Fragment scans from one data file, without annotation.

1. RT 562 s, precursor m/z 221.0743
221.0744:999 177.0481:130 150.0373:43 136.0215:32 109.0106:8
